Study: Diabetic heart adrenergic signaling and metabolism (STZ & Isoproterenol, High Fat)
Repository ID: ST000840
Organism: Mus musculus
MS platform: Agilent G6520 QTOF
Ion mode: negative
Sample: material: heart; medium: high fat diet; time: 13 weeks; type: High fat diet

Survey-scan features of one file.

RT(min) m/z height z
21.54 176.888 5.5e3 1
21.54 384.019 5.3e3 -
21.55 362.038 5.9e4 1
21.59 710.076 1.2e4 1
21.65 210.993 6.3e3 -
21.69 384.982 1.5e4 1
21.69 718.050 5.8e3 -
21.70 347.029 6.9e5 1
21.70 1043.104 1.0e4 -
21.70 733.021 7.3e3 -
21.70 444.998 6.9e3 -
21.72 1065.086 6.3e3 1
21.74 695.067 1.1e5 1
21.74 717.048 2.1e4 -
21.74 135.025 9.8e3 -
21.74 503.980 6.1e3 -
21.77 369.009 4.0e4 -
21.77 425.003 2.6e4 1
21.77 580.954 5.5e3 1
21.77 562.944 5.5e3 1
21.79 502.979 2.2e4 -
21.80 406.990 1.5e4 -
21.80 404.985 6.3e3 -
21.82 697.071 7.7e3 -
21.84 370.012 6.0e3 -
21.94 446.952 2.6e4 1
21.95 134.888 1.4e4 -
21.95 195.898 9.0e3 -
21.95 116.924 7.2e3 -
21.95 273.873 5.4e3 -
21.95 136.886 5.3e3 1
21.97 194.898 5.0e4 -
21.97 272.873 2.5e4 -
21.97 176.888 1.1e4 -
22.00 350.849 5.5e3 -
22.14 289.058 5.8e4 1
22.14 271.047 4.9e4 1
22.14 405.060 9.4e3 1
22.15 336.006 1.2e4 1
22.17 588.127 7.6e3 1
22.19 298.059 2.7e5 1
22.19 662.138 3.8e4 1
22.19 358.023 2.0e4 1
22.19 597.129 1.9e4 1
22.19 330.564 1.1e4 2
22.19 320.040 1.0e4 1
22.19 436.000 7.8e3 1
22.42 205.027 7.4e3 -
22.48 378.978 1.3e4 -
22.50 197.032 4.0e4 -
22.50 294.983 1.0e4 1
22.50 111.003 9.6e3 1
22.50 116.020 9.3e3 -
22.50 301.003 9.1e3 1
22.52 191.012 4.7e4 1
22.52 372.958 1.5e4 1
24.19 426.007 8.1e4 1
24.19 447.988 1.0e4 1
24.87 230.521 2.8e4 -
24.89 484.033 1.0e4 1
24.89 292.881 6.3e3 -
24.90 462.052 7.9e4 1
24.92 308.496 1.2e4 2
24.92 260.504 6.2e3 2
24.92 208.527 5.9e3 2
25.29 154.940 1.1e4 -
25.83 172.950 1.6e4 -
26.08 336.886 5.9e3 -
26.25 258.911 7.2e3 -
26.48 426.008 2.5e4 1
26.63 286.901 8.1e3 -
26.70 232.915 2.4e4 -
26.71 208.926 5.4e3 -
26.88 289.047 7.1e3 1
26.89 211.071 3.3e4 1
26.89 93.030 2.5e4 1
26.89 59.011 9.7e3 -
26.89 271.091 9.2e3 1
26.89 325.022 9.0e3 1
26.94 248.964 5.0e3 -
27.04 637.311 7.2e3 1
27.08 285.088 1.3e4 1
27.08 567.270 5.3e3 1
27.14 593.285 9.7e3 1
27.16 643.300 1.2e4 1
27.23 619.299 1.8e4 1
27.23 265.138 1.0e4 1
27.31 557.440 6.5e3 1
27.33 421.213 1.4e4 1
27.33 519.094 1.1e4 1
27.34 279.223 1.9e4 1
27.36 293.169 5.0e3 1
27.46 441.118 8.6e4 1
27.46 405.142 6.4e4 1
27.46 255.223 2.6e4 1
27.46 923.478 1.4e4 -
27.46 595.300 5.6e3 -
27.46 461.237 5.1e3 2
27.47 281.238 2.1e4 1
27.52 621.315 6.2e4 1
